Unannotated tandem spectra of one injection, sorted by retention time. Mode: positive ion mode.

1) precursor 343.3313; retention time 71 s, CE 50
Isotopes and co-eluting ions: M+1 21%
[63.265,731]
[97.040,680]
[100.628,716]
[131.299,999]
[179.811,968]

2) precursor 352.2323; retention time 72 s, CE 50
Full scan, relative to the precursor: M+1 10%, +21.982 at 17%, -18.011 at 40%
[69.502,890]
[95.048,999]
[101.212,925]
[104.050,909]
[113.750,840]
[214.953,838]

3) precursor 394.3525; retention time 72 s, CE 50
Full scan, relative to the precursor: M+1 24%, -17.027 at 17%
[67.042,409]
[115.861,375]
[134.096,519]
[284.990,402]
[330.349,459]
[394.347,999]

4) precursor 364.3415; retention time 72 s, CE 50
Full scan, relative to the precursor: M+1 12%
[52.286,999]
[85.766,948]
[189.231,891]

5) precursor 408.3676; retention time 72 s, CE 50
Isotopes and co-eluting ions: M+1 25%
[92.083,765]
[142.848,967]
[240.302,879]
[242.947,999]
[243.802,971]

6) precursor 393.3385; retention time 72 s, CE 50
[98.080,176]
[120.083,169]
[322.253,999]
[323.390,181]

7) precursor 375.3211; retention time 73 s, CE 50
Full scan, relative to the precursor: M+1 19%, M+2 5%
[51.180,737]
[57.132,790]
[62.597,799]
[64.599,822]
[113.798,745]
[124.887,891]
[141.459,869]
[177.299,999]
[187.638,941]
[192.721,839]
[209.191,889]
[306.229,846]

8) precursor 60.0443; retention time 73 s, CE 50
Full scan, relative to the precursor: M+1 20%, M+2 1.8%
[42.034,13]
[43.018,330]
[60.044,999]

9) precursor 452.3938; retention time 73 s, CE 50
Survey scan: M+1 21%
[57.349,581]
[69.591,580]
[89.060,999]
[110.208,555]
[122.068,519]
[171.217,552]

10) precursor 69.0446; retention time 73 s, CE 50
[53.236,162]
[67.430,153]
[69.045,999]

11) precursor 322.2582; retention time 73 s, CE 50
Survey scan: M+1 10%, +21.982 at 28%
[52.909,999]
[203.494,993]

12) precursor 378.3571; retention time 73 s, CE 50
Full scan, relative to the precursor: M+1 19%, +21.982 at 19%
[60.157,828]
[76.040,817]
[107.346,962]
[132.540,810]
[157.214,999]

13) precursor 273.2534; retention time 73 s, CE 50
[76.875,228]
[139.146,264]
[167.073,450]
[180.081,999]

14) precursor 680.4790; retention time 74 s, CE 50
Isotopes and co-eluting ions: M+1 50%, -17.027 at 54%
[73.322,999]
[77.938,898]
[82.707,846]
[83.257,780]
[90.476,873]
[118.868,795]
[267.373,860]

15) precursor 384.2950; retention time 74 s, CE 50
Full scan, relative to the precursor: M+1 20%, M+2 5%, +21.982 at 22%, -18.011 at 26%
[59.049,999]
[95.078,640]
[96.042,602]
[217.805,667]
[238.107,550]

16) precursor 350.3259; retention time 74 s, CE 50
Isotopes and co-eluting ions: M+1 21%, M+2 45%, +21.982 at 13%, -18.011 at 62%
[52.469,858]
[56.304,785]
[66.633,772]
[74.829,768]
[141.841,752]
[217.625,999]
[228.428,841]
[246.529,902]

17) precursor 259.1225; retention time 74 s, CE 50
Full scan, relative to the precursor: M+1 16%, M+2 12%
[53.516,362]
[61.908,339]
[125.804,328]
[167.073,999]

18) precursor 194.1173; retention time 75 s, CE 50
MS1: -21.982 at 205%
[45.874,410]
[59.716,424]
[107.049,403]
[135.044,999]
[157.365,504]

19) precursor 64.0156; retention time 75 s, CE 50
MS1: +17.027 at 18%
[40.061,813]
[44.161,999]
[48.764,805]

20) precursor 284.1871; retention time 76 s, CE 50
[55.646,999]
[56.942,933]
[59.368,921]
[126.375,937]
[176.170,860]

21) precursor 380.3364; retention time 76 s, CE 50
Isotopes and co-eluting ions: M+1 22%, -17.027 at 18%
[50.969,754]
[63.003,716]
[80.025,888]
[141.885,923]
[204.866,999]
[258.975,817]
[364.716,874]

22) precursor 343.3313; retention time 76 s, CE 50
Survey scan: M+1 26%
[90.643,999]
[131.089,857]
[196.463,843]
[228.064,815]

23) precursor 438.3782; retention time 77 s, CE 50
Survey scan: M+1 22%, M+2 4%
[58.875,344]
[71.077,340]
[73.726,319]
[73.733,313]
[89.060,999]
[160.432,372]
[305.799,358]

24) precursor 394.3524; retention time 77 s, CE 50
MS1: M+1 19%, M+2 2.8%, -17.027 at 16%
[67.026,925]
[84.981,999]
[166.939,946]
[263.153,852]

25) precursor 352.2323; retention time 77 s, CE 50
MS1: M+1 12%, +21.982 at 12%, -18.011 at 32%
[113.238,973]
[178.395,999]

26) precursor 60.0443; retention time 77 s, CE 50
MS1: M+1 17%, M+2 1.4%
[42.034,15]
[43.018,354]
[60.044,999]

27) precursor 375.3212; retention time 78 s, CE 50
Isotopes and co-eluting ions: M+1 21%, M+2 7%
[74.215,901]
[78.121,858]
[124.487,912]
[174.235,976]
[297.648,999]

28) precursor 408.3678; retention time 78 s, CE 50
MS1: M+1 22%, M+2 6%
[57.490,897]
[66.389,803]
[68.668,895]
[85.422,751]
[89.060,850]
[113.316,999]
[164.604,822]
[349.901,819]

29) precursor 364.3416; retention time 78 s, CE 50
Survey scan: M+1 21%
[75.319,739]
[82.421,767]
[87.545,749]
[95.467,794]
[135.798,777]
[140.619,912]
[221.723,999]
[270.453,970]

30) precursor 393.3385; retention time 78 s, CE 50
[74.882,170]
[169.855,198]
[251.168,189]
[322.254,999]

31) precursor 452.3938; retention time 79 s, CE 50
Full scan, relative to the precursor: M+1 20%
[89.060,999]
[196.913,764]
[361.090,717]
[411.135,768]

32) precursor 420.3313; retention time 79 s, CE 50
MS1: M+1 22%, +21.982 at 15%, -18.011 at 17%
[99.622,635]
[167.412,540]
[170.268,522]
[171.139,999]
[366.568,554]

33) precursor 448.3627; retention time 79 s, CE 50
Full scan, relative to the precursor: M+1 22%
[113.433,950]
[304.780,999]
[416.797,876]

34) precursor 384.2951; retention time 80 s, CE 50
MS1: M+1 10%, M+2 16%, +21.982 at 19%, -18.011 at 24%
[59.049,999]
[155.137,350]
[173.804,393]
[211.143,359]
[316.326,364]

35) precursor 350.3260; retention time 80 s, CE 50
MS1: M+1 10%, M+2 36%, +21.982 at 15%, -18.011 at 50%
[58.664,850]
[73.141,999]
[109.915,819]
[122.216,719]
[137.287,811]
[288.593,765]

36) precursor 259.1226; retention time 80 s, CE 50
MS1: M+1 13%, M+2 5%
[53.130,415]
[53.906,391]
[104.743,413]
[132.724,453]
[167.073,999]
[203.427,444]

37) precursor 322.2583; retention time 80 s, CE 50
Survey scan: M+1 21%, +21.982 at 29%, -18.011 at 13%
[78.426,898]
[81.092,930]
[95.658,946]
[123.630,912]
[157.603,938]
[270.557,979]
[280.040,999]

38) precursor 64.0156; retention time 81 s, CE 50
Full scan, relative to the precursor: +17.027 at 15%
[41.034,852]
[41.785,853]
[42.305,809]
[42.401,779]
[43.363,815]
[43.738,873]
[45.969,743]
[46.008,858]
[46.461,817]
[50.038,775]
[50.092,936]
[51.045,937]
[52.109,785]
[52.484,793]
[52.602,880]
[54.091,890]
[56.723,774]
[57.228,904]
[57.652,863]
[57.970,999]
[58.961,871]
[59.577,911]
[61.980,626]

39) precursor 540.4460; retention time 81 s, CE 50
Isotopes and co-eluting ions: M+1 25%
[74.286,753]
[89.060,999]
[108.366,818]
[138.321,828]
[163.370,712]
[178.146,815]
[240.506,849]
[367.620,896]

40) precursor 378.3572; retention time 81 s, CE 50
[50.396,966]
[51.047,999]
[97.180,999]
[112.610,851]
[125.208,805]
[144.428,938]
[154.314,909]

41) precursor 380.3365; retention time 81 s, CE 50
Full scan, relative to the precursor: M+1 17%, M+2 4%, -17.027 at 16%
[57.909,800]
[90.120,928]
[336.246,999]
[352.849,976]

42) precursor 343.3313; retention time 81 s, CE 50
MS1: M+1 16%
[79.234,831]
[79.625,899]
[80.510,837]
[148.823,906]
[183.647,915]
[212.777,999]
[333.411,821]

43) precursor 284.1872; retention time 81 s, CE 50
[56.842,934]
[83.513,864]
[107.462,809]
[119.364,792]
[141.397,864]
[163.311,783]
[201.347,819]
[204.996,921]
[239.014,803]
[264.421,999]

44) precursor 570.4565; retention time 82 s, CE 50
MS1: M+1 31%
[89.060,999]
[284.312,759]
[468.822,786]
[530.576,854]
[543.567,679]

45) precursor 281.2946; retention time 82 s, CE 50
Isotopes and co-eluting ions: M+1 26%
[52.253,338]
[56.644,324]
[91.841,429]
[96.122,321]
[111.378,437]
[117.635,395]
[123.249,354]
[281.295,999]

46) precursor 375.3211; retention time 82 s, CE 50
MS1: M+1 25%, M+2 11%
[50.827,840]
[77.977,787]
[107.139,867]
[120.682,999]

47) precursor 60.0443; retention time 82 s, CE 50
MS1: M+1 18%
[42.034,14]
[43.018,321]
[60.044,999]

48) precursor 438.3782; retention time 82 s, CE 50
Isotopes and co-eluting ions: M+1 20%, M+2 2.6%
[89.060,999]
[163.814,586]
[260.077,614]
[363.389,570]
[420.011,566]

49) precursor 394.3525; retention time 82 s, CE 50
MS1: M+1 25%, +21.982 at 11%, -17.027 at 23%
[65.892,448]
[89.060,657]
[152.895,499]
[169.983,470]
[323.259,570]
[394.350,999]

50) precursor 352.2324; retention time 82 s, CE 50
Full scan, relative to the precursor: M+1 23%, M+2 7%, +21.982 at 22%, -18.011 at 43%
[54.054,864]
[66.339,849]
[182.791,999]
[228.433,845]

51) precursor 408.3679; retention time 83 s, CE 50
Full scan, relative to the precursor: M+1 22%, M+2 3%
[56.892,864]
[67.022,874]
[67.449,855]
[85.369,908]
[116.416,936]
[118.232,999]

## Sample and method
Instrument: Thermo Orbitrap Exploris 240
Sample: run type: blank
Title: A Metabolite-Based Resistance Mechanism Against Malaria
